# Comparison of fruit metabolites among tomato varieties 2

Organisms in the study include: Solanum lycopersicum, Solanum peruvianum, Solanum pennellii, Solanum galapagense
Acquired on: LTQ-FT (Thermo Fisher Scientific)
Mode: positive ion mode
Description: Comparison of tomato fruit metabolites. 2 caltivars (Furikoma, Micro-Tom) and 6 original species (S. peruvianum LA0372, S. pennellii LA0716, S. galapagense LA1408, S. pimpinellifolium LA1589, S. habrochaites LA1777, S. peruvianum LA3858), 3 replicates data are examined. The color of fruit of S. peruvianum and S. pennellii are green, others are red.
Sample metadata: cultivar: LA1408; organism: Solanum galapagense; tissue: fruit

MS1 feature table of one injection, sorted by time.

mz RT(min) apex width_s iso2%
266.233 42.78 2.7e4 16 -
382.030 42.78 1.6e4 30 -
1132.743 42.78 1.0e4 28 -
239.212 42.78 1.0e4 14 -
377.046 42.78 9.9e3 25 -
236.177 42.78 5.3e3 17 -
273.076 42.81 1.3e4 7 -
833.522 42.81 1.3e4 82 -
142.097 42.81 9.3e3 26 -
755.507 42.81 8.4e3 15 -
498.346 42.86 1.7e4 13 -
960.667 42.86 1.2e4 25 -
378.020 42.86 6.9e3 59 -
811.589 42.86 6.5e3 23 -
381.036 42.89 2.2e4 10 -
559.459 42.92 5.0e4 13 -
991.676 42.92 1.8e4 11 -
338.343 42.92 1.1e4 18 -
609.311 42.92 1.0e4 57 -
559.449 42.92 8.1e3 15 -
1104.619 42.95 5.5e4 16 -
540.939 42.95 1.5e4 26 -
541.616 42.95 1.2e4 77 -
345.282 42.95 1.0e4 70 -
235.179 43.00 7.4e4 58 -
780.557 43.00 1.4e4 47 -
496.314 43.00 1.0e4 23 -
496.360 43.03 9.2e3 19 -
273.076 43.05 1.3e4 21 -
142.098 43.05 9.9e3 18 -
540.622 43.08 9.0e3 23 -
239.212 43.13 8.3e3 16 -
311.995 43.13 8.2e3 28 -
295.227 43.19 5.1e4 10 -
308.001 43.19 2.4e4 35 -
754.506 43.19 1.3e4 34 -
375.960 43.19 5.5e3 13 -
610.215 43.19 5.3e3 10 -
316.285 43.24 1.3e4 10 -
810.383 43.27 1.3e4 39 -
198.186 43.27 7.3e3 20 -
610.306 43.27 6.0e3 25 -
236.184 43.29 9.1e4 34 -
522.348 43.29 5.6e4 16 -
309.998 43.29 1.9e4 15 -
779.547 43.29 7.5e3 8 -
522.371 43.32 8.7e3 18 -
380.041 43.35 8.8e3 64 -
376.050 43.35 8.1e3 24 -
540.938 43.38 1.2e4 8 -
1118.688 43.38 1.0e4 63 -
540.956 43.38 6.3e3 12 -
327.272 43.43 1.2e4 28 -
674.486 43.43 6.1e3 13 -
382.030 43.46 1.6e4 23 -
818.416 43.46 1.1e4 28 -
338.342 43.46 9.3e3 23 -
759.557 43.49 1.9e4 40 -
470.358 43.49 1.7e4 12 -
610.296 43.49 1.3e4 59 -
1120.732 43.49 9.3e3 14 -
1139.618 43.49 7.6e3 60 -
810.451 43.49 7.0e3 19 -
810.399 43.58 3.1e4 64 -
673.482 43.58 1.8e4 31 -
620.535 43.58 1.5e4 86 -
1124.642 43.58 9.3e3 34 -
236.184 43.60 9.6e4 72 -
903.503 43.60 8.7e4 13 18
309.998 43.60 2.6e4 59 -
308.001 43.60 2.4e4 57 -
1052.794 43.60 1.3e4 8 -
1140.625 43.60 7.1e3 12 -
381.036 43.63 3.2e4 46 -
277.217 43.63 2.2e4 11 -
589.447 43.63 2.2e4 6 -
296.228 43.63 1.9e4 10 -
961.670 43.63 1.6e4 51 -
611.429 43.63 1.4e4 8 -
903.478 43.63 1.0e4 11 -
377.038 43.66 1.7e4 201 -
377.046 43.66 1.1e4 27 -
380.041 43.66 1.0e4 55 -
784.619 43.66 7.9e3 33 -
382.030 43.68 1.8e4 25 -
810.437 43.68 1.4e4 66 -
378.039 43.71 5.2e4 108 -
785.556 43.71 7.0e3 16 -
810.585 43.71 6.5e3 23 -
377.042 43.74 9.3e4 80 -
772.515 43.74 1.0e4 22 -
235.184 43.76 1.6e4 19 -
1253.538 43.79 1.2e4 17 -
728.509 43.79 1.1e4 11 -
540.956 43.79 7.2e3 28 -
943.641 43.82 2.9e4 79 -
960.666 43.82 2.4e4 71 -
781.586 43.85 4.0e4 98 -
619.532 43.85 3.6e4 89 -
266.233 43.85 2.6e4 127 -
540.939 43.85 1.7e4 45 -
773.592 43.85 1.5e4 54 -
541.616 43.85 1.2e4 18 -
853.498 43.91 1.5e4 20 -
830.557 43.91 1.1e4 31 -
545.946 43.91 1.0e4 20 -
729.530 43.94 2.1e4 73 -
1123.720 43.94 7.5e3 18 -
810.604 43.97 3.7e4 271 -
746.500 43.97 3.6e4 33 -
381.036 43.97 2.6e4 14 -
470.358 43.97 1.2e4 51 -
697.483 43.97 1.1e4 18 -
609.314 44.00 7.1e3 20 -
376.023 44.00 5.9e3 77 -
810.886 44.03 9.6e3 29 -
785.557 44.03 7.7e3 24 -
1133.755 44.03 5.0e3 13 -
747.504 44.06 1.6e4 39 -
345.283 44.06 1.1e4 45 -
425.290 44.15 3.6e4 18 -
758.554 44.15 2.5e4 36 -
541.274 44.15 9.1e3 18 -
253.086 44.18 1.2e4 15 -
379.043 44.18 8.6e3 34 -
779.587 44.18 8.5e3 52 -
736.496 44.21 2.1e4 45 -
1139.613 44.21 8.3e3 17 -
381.036 44.25 2.7e4 11 -
812.547 44.25 1.4e4 60 -
540.623 44.25 8.0e3 36 -
1124.645 44.25 7.3e3 18 -
811.403 44.28 1.4e4 24 -
540.604 44.31 1.8e4 112 -
781.571 44.40 1.7e4 18 -
377.046 44.40 1.2e4 16 -
728.509 44.40 8.0e3 18 -
785.610 44.43 9.1e3 15 -
942.600 44.46 1.2e4 29 -
737.498 44.46 1.2e4 31 -
779.534 44.46 1.1e4 9 -
958.622 44.46 1.0e4 82 -
958.677 44.46 8.8e3 16 -
609.311 44.46 8.3e3 29 -
1102.702 44.49 4.0e4 1052 -
730.505 44.49 3.1e4 50 -
309.998 44.49 2.3e4 13 -
490.288 44.49 2.0e4 51 -
788.549 44.49 1.4e4 54 -
337.274 44.49 8.5e3 11 -
941.649 44.49 7.8e3 36 -
1132.743 44.52 1.3e4 26 -
941.625 44.55 1.0e5 64 16
574.469 44.55 1.9e4 20 -
541.616 44.55 1.3e4 22 -
541.273 44.55 1.1e4 16 -
728.527 44.58 4.4e4 127 -
1119.733 44.58 3.1e4 85 -
617.504 44.58 2.3e4 53 -
779.552 44.58 2.2e4 37 -
941.597 44.58 1.7e4 27 -
539.432 44.58 1.5e4 11 -
377.042 44.61 1.0e5 160 -
958.650 44.61 8.0e4 69 -
249.206 44.61 2.0e4 25 -
1124.646 44.61 1.3e4 23 -
327.272 44.61 1.3e4 39 -
376.023 44.61 6.5e3 34 -
540.938 44.64 9.7e3 13 -
618.519 44.67 6.0e4 62 -
380.042 44.67 8.4e3 28 -
658.542 44.70 1.5e4 60 -
522.347 44.70 1.2e4 11 -
273.076 44.70 1.2e4 17 -
1118.730 44.76 4.7e4 243 -
818.414 44.76 1.4e4 14 -
1120.733 44.76 1.4e4 23 -
522.365 44.76 8.1e3 27 -
780.554 44.76 7.9e3 29 -
236.178 44.76 6.3e3 20 -
541.274 44.76 6.3e3 10 -
609.241 44.76 6.2e3 18 -
470.358 44.79 1.1e4 24 -
545.946 44.82 9.4e3 15 -
522.348 44.84 2.4e4 18 -
308.001 44.84 2.3e4 46 -
345.283 44.84 1.0e4 13 -
611.276 44.84 7.6e3 12 -
143.061 44.84 5.3e3 8 -
266.233 44.96 1.8e4 8 -
810.383 44.96 1.0e4 17 -
1120.741 44.96 9.3e3 21 -
619.507 44.96 4.9e3 14 -
785.608 44.98 1.4e4 24 -
818.414 44.98 1.3e4 14 -
812.423 44.98 9.4e3 21 -
1102.665 44.98 8.7e3 31 -
376.023 45.01 9.2e3 12 -
610.304 45.01 5.6e3 14 -
308.001 45.07 2.2e4 11 -
